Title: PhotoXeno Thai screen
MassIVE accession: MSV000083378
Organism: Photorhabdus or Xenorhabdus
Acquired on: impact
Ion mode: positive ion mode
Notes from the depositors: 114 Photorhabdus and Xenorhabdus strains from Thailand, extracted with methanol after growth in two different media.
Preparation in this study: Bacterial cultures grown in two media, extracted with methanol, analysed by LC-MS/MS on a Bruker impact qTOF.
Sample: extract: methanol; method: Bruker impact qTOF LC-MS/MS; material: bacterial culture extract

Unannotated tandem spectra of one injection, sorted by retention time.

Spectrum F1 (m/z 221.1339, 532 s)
Ion m/z	149.0237	191.0855	134.9554	121.0399	192.0957	123.0645	119.0485	119.9290	121.0270	107.0459	174.0369	105.0441	123.1165	135.1146
rel_int	999	640	633	411	307	300	268	261	255	248	248	229	229	222

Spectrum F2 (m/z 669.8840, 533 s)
Ion m/z	356.2181	469.3018	328.2230	239.1391	570.3286	129.1014	200.1281	357.2209	370.2334	470.3049	570.8295	257.1504	172.1331	133.0852
rel_int	999	638	376	263	242	241	218	183	173	158	145	131	120	113

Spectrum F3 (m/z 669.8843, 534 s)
Ion m/z	356.2179	469.3018	328.2231	570.3285	129.1017	239.1396	200.1280	470.3046	357.2209	133.0850	570.8301	370.2339	257.1505	669.8874
rel_int	999	727	365	260	236	230	217	191	189	157	157	156	128	110

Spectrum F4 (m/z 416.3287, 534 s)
Ion m/z	407.3270	416.3322	407.8281	219.1127	191.1180	119.0846	398.8153	408.3285	123.1163	389.8090	95.0843	399.3176	299.7047	109.1003
rel_int	999	780	530	246	201	191	154	151	148	114	107	74	66	65

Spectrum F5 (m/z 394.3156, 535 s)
Ion m/z	394.3188	385.3135	150.0578	165.1022	385.8130	95.0843	104.0519	227.1462	376.8006	210.1245	367.7941	386.3123	109.1000	133.0313
rel_int	999	452	387	380	248	178	146	142	135	120	114	105	101	97

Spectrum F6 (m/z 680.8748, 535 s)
Ion m/z	133.0851	177.1123	124.0799	146.0932	102.0666	680.8768	117.0901	356.2179	370.2342	166.0905	199.1246	221.1386	144.0757	168.1063
rel_int	999	537	417	391	365	344	298	253	216	211	205	187	183	180

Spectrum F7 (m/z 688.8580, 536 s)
Ion m/z	133.0855	124.0799	177.1119	102.0661	146.0932	688.8627	117.0898	155.0983	221.1382	144.0757	188.1022	166.0910	131.0695	168.1083
rel_int	999	578	577	504	394	352	349	238	221	194	190	181	178	136

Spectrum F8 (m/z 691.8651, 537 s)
Ion m/z	133.0855	177.1121	124.0796	102.0665	146.0925	117.0907	688.8633	155.0986	221.1382	691.8701	188.1034	689.3643	144.0773	166.0897
rel_int	999	630	538	505	337	335	276	224	212	180	165	162	159	152

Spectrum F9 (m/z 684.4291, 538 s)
Ion m/z	133.0854	124.0796	102.0663	177.1122	144.0767	146.0932	166.0902	117.0899	155.0988	99.0792	188.1035	168.1063	221.1385	131.0695
rel_int	999	560	522	421	315	252	250	210	187	169	143	139	113	103

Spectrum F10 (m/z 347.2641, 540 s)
Ion m/z	100.1109	227.1753	340.2615	326.2436	142.0853	290.7251	114.0902	210.1472	185.1632	156.1021	234.1828	128.1061	101.1151	199.1792
rel_int	999	398	244	207	206	202	177	168	107	97	92	77	76	74

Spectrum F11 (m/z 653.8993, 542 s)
Ion m/z	133.0852	177.1125	102.0664	124.0799	146.0930	221.1380	155.0983	117.0901	144.0760	166.0897	168.1067	188.1029	199.1251	157.1222
rel_int	999	536	492	489	355	225	220	216	185	171	170	137	134	127

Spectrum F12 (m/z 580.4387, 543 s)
Ion m/z	133.0854	102.0663	124.0799	177.1122	146.0932	144.0767	155.0984	166.0901	117.0901	168.1069	188.1030	99.0792	115.0746	221.1393
rel_int	999	895	667	371	361	184	147	144	132	117	85	84	80	75

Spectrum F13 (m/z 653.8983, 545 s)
Ion m/z	356.2181	133.0853	455.2865	124.0798	102.0663	177.1122	328.2234	146.0932	239.1395	129.1015	200.1280	554.3439	155.0986	117.0902
rel_int	999	803	556	480	436	431	379	350	271	270	224	220	194	185

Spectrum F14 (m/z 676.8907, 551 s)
Ion m/z	370.2334	253.1544	483.3177	271.1655	342.2386	133.0855	371.2362	484.3204	143.1171	117.0900	124.0795	177.1123	577.3359	254.1574
rel_int	999	680	476	444	359	258	205	173	152	146	145	139	130	111

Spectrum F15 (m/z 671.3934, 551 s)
Ion m/z	253.1545	370.2332	133.0853	102.0663	124.0794	271.1661	182.1177	225.1236	342.2038	187.1077	143.1171	329.1829	177.1117	342.2378
rel_int	999	571	512	356	356	355	351	342	317	287	272	268	245	223

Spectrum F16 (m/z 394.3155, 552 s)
Ion m/z	150.0579	104.0516	133.0310	131.0847	330.2065	117.0687	246.1848	211.1488	102.0533	105.0688	129.0694	143.0854	145.1007	378.2101
rel_int	999	793	476	297	154	147	105	67	67	65	64	54	49	42

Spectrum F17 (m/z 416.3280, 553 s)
Ion m/z	100.1108	119.0846	234.1836	340.2595	354.2756	297.7331	101.1138	224.1644	210.1488	235.1810	128.1062	227.1758	164.1451	114.0902
rel_int	999	305	174	141	92	77	77	75	70	69	59	59	55	55

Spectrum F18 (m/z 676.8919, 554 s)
Ion m/z	370.2334	253.1545	483.3173	271.1651	342.2384	371.2370	133.0853	577.3368	143.1172	484.3206	200.1282	577.8380	182.1176	254.1572
rel_int	999	713	508	458	315	218	172	166	125	123	119	116	107	100

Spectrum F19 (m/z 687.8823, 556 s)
Ion m/z	133.0853	177.1120	124.0799	102.0664	146.0934	370.2340	117.0901	687.8848	221.1383	168.1067	144.0761	253.1547	166.0899	99.0792
rel_int	999	523	492	444	345	259	250	217	210	207	198	190	186	181

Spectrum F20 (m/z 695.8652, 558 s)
Ion m/z	133.0853	177.1121	124.0798	102.0664	146.0929	117.0899	695.8690	166.0896	221.1387	144.0766	188.1028	155.0985	168.1069	99.0791
rel_int	999	587	514	424	358	326	314	235	208	185	176	174	173	164

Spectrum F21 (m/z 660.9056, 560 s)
Ion m/z	133.0854	124.0796	177.1123	102.0664	356.2177	146.0930	117.0898	144.0769	166.0901	155.0982	221.1381	469.3020	328.2233	188.1035
rel_int	999	558	537	498	357	329	269	232	226	224	196	195	165	161

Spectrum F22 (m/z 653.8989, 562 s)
Ion m/z	133.0853	124.0800	102.0663	177.1125	146.0933	117.0902	221.1387	342.2031	155.0987	168.1069	144.0766	166.0900	199.1254	188.1031
rel_int	999	574	505	450	346	242	196	194	190	181	177	157	141	126

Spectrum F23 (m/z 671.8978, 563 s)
Ion m/z	133.0853	102.0663	124.0797	177.1121	146.0927	117.0901	168.1064	155.0977	166.0899	144.0763	221.1386	370.2326	188.1028	671.9003
rel_int	999	539	530	465	363	293	204	201	168	164	151	136	115	110

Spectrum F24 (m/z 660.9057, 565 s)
Ion m/z	356.2179	469.3019	370.2338	129.1014	328.2232	342.2383	239.1390	253.1545	133.0853	200.1279	329.1819	554.3422	470.3049	214.1439
rel_int	999	933	875	508	432	382	315	272	266	253	252	220	219	195

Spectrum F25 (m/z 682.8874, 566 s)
Ion m/z	682.8922	679.8844	680.3858	356.2180	265.0861	340.1262	266.0896	339.1225	294.0845	293.0813	680.8870	469.3018	328.2229	357.2212
rel_int	999	133	99	87	85	77	69	66	63	62	54	40	38	35

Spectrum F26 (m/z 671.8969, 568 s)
Ion m/z	339.1227	265.0859	293.0808	356.2177	671.9005	231.0803	469.3020	219.0801	328.2228	572.3411	200.1279	239.1393	129.1015	187.0390
rel_int	999	784	682	402	399	218	197	172	161	157	128	120	117	110

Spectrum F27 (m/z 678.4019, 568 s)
Ion m/z	339.1227	265.0860	293.0809	340.1261	231.0807	356.2179	219.0805	266.0894	294.0843	469.3019	187.0390	203.0855	259.1119	247.0757
rel_int	999	761	716	236	229	209	160	142	140	117	113	106	88	79

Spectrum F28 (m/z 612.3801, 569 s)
Ion m/z	133.0853	356.2179	124.0797	102.0665	177.1122	469.3016	146.0933	328.2232	129.1013	239.1393	200.1282	117.0898	155.0986	232.1296
rel_int	999	661	563	501	467	363	345	280	246	226	202	199	197	183

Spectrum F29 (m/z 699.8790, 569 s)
Ion m/z	361.1044	362.1077	699.8840	133.0851	379.1150
rel_int	999	214	100	84	44

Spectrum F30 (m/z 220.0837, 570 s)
Ion m/z	191.0855	192.0913	189.0697	190.0769	165.0699
rel_int	999	298	175	162	123

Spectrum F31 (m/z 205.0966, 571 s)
Ion m/z	203.0848	202.0775	205.1003	155.0598	190.0773	127.0534	189.0700	178.0776	128.0608	165.0699	191.0814	115.0530	142.0410	145.0644
rel_int	999	984	595	511	493	379	374	239	237	147	88	76	71	64

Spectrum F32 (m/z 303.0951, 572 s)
Ion m/z	221.0911	193.0954	220.0873	192.0903	204.0887	205.0975	206.1035	222.0926	303.0976	203.0831	105.0323	191.0849	160.0376	144.0467
rel_int	999	580	401	338	166	150	148	132	128	125	113	72	51	48

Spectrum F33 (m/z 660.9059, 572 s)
Ion m/z	370.2334	253.1545	469.3017	271.1652	342.2387	561.3505	356.2184	371.2365	200.1280	182.1172	561.8532	329.1823	470.3047	143.1172
rel_int	999	861	651	478	347	268	262	220	181	173	168	166	156	147

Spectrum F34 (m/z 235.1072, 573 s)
Ion m/z	202.0776	220.0880	191.0855	203.0844	192.0925	219.0803	204.0916	221.0918	115.0533	190.0775	165.0709	205.0982	155.0594	105.0324
rel_int	999	826	720	645	399	264	249	136	134	90	86	71	56	56

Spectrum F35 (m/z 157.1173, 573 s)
Ion m/z	115.0536	116.0603	127.0538	155.0598	144.0568	128.0606	126.0446	129.0423	145.0640	129.0671	117.0648
rel_int	999	719	544	514	460	351	207	119	111	86	57

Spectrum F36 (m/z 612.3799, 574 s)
Ion m/z	133.0851	381.0426	280.1097	189.0550	177.1116	253.1542	102.0662	129.1012	356.2183	370.2350	469.3027	124.0802	146.0939	232.1284
rel_int	999	823	723	711	678	597	567	551	500	487	442	402	313	305

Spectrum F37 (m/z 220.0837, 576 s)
Ion m/z	191.0853	192.0918	190.0771	189.0700	165.0697	193.0961
rel_int	999	339	124	121	93	53

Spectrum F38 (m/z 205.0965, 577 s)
Ion m/z	203.0851	202.0778	205.1004	155.0599	190.0775	127.0535	189.0698	178.0778	128.0608	191.0815	165.0699	115.0536	142.0407	145.0646
rel_int	999	884	677	529	496	390	351	248	243	126	124	87	71	65

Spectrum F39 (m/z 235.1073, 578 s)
Ion m/z	202.0776	220.0880	191.0857	203.0852	192.0924	219.0799	204.0905	221.0923	115.0532	165.0708	231.0819	193.0954	189.0709	105.0325
rel_int	999	851	656	557	390	201	189	156	137	91	84	77	77	66

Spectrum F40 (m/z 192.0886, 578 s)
Ion m/z	192.0921	189.0699	190.0771	165.0701	152.0623	115.0532	166.0729	178.0778	135.0416	154.0729
rel_int	999	725	442	433	86	66	60	39	37	35

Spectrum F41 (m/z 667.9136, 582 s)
Ion m/z	133.0849	124.0796	102.0663	177.1123	370.2338	146.0933	253.1543	117.0901	155.0982	221.1386	271.1653	168.1066	483.3172	166.0900
rel_int	999	585	581	508	396	375	265	254	213	196	185	180	172	166

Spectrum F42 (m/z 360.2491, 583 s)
Ion m/z	220.0885	192.0934	235.1106	205.1000	221.0913	104.0518	133.0309	150.0583	203.0846	105.0316	231.0798	263.1066	191.0856	206.1032
rel_int	999	473	327	315	259	232	226	174	171	117	97	85	84	72

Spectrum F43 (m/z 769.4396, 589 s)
Ion m/z	396.2174	133.0851	397.2209	177.1122	124.0794	102.0660	146.0934	117.0899	144.0759	188.1035	166.0897	155.0980	99.0795	221.1377
rel_int	999	514	233	231	228	213	141	131	115	88	84	76	75	65

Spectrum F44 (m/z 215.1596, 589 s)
Ion m/z	191.0858	192.0924	189.0686	165.0698	190.0795	98.0589	134.9544	115.0524	211.1443	142.0389	179.0593	118.0286
rel_int	999	339	164	130	102	97	73	70	50	47	43	41

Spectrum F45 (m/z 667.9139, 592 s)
Ion m/z	133.0854	124.0797	102.0661	177.1122	146.0931	356.2180	117.0902	155.0984	469.3014	221.1383	168.1066	144.0764	166.0896	199.1249
rel_int	999	617	572	559	433	400	295	241	239	232	202	166	156	141

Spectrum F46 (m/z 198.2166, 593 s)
Ion m/z	98.0601	154.0725	169.1350	124.1098	141.1379	100.0747	191.0856	114.0450	192.0936	155.0746	180.1002	147.0956	139.0303	141.9688
rel_int	999	708	597	462	380	347	313	220	212	201	201	168	153	149

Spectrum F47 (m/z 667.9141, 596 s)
Ion m/z	133.0851	177.1122	124.0798	384.2489	102.0663	146.0934	267.1703	483.3182	117.0903	155.0984	221.1381	285.1807	370.2331	144.0762
rel_int	999	529	455	448	418	358	342	270	231	202	175	173	155	150

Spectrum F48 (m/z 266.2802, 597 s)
Ion m/z	191.0866	220.0904	192.0939	202.0784	150.9502	193.0978	115.0536	204.0923	203.0833	221.0939	165.0688	170.0958	147.0466	190.0744
rel_int	999	488	393	318	281	254	227	224	213	196	169	142	132	129

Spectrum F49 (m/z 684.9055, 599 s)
Ion m/z	370.2335	253.1547	133.0853	483.3170	271.1651	342.2385	124.0795	177.1122	102.0663	146.0930	585.3497	371.2375	117.0900	484.3204
rel_int	999	702	595	485	422	331	315	300	244	211	184	182	173	132

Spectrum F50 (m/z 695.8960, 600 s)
Ion m/z	133.0852	124.0796	177.1121	102.0662	146.0930	117.0902	253.1548	370.2330	695.8976	168.1068	221.1389	155.0987	166.0901	144.0765
rel_int	999	518	470	423	336	281	230	230	203	187	183	182	168	163

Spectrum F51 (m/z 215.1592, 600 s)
Ion m/z	191.0848	192.0928	189.0710	211.1439	138.1264	165.0691	98.0596	116.0554	127.0237	212.1533	190.0784	109.0773	140.0462	142.0409
rel_int	999	249	128	113	96	74	72	66	59	59	54	52	50	50

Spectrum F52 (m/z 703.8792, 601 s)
Ion m/z	133.0851	703.8842	177.1122	124.0799	102.0663	146.0928	117.0901	155.0983	221.1385	144.0763	166.0896	168.1069	99.0791	188.1030
rel_int	999	500	472	462	444	334	255	217	201	182	180	149	139	122

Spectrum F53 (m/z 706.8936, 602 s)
Ion m/z	133.0853	102.0662	124.0800	177.1125	706.8937	703.8832	146.0934	704.3846	117.0900	144.0767	704.8869	155.0979	188.1028	166.0894
rel_int	999	593	526	412	354	339	300	292	216	153	141	140	133	110

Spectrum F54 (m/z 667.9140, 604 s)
Ion m/z	370.2337	253.1544	483.3174	271.1652	133.0853	342.2388	371.2361	568.3577	102.0663	124.0796	177.1120	200.1282	143.1174	568.8600
rel_int	999	759	486	461	332	301	200	180	160	160	157	141	131	125

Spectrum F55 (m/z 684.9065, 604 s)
Ion m/z	133.0853	370.2334	177.1120	253.1547	124.0797	102.0664	483.3172	271.1654	146.0931	117.0900	155.0988	342.2382	221.1386	144.0764
rel_int	999	782	514	499	493	441	383	364	330	285	255	229	170	159

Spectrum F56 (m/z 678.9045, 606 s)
Ion m/z	133.0853	124.0798	177.1122	102.0661	146.0933	370.2336	678.9064	253.1544	117.0899	221.1385	155.0983	166.0904	199.1251	483.3181
rel_int	999	542	531	493	334	333	332	292	283	208	205	183	165	164

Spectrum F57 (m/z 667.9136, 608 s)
Ion m/z	133.0852	370.2337	253.1548	124.0796	102.0662	177.1123	483.3168	271.1654	146.0934	342.2389	117.0899	371.2369	568.3585	221.1379
rel_int	999	922	636	581	565	525	487	450	343	310	278	255	218	216

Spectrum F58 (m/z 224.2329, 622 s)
Ion m/z	192.0911	191.0855	202.0748	148.9895	96.9376	130.0252	95.0834	127.9748	189.0693	104.9247	193.0777	115.0530	121.0291	128.0939
rel_int	999	395	343	234	213	213	198	187	187	177	177	172	166	161

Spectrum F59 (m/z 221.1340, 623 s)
Ion m/z	191.0857	192.0893	115.0541	190.0766	204.0938	189.0688	149.0462	142.0391	107.0470	120.0815	135.1183	142.9786	118.0418	134.9559
rel_int	999	325	107	102	79	77	67	65	59	59	57	57	51	50

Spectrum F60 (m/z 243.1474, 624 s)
Ion m/z	120.0783	154.0707	98.0585	95.0844	98.0469	153.0640	193.0878	152.0279	201.9986	113.9785	144.0784	121.0816	168.0551	191.0856
rel_int	999	316	264	244	208	196	188	168	164	160	136	132	132	132
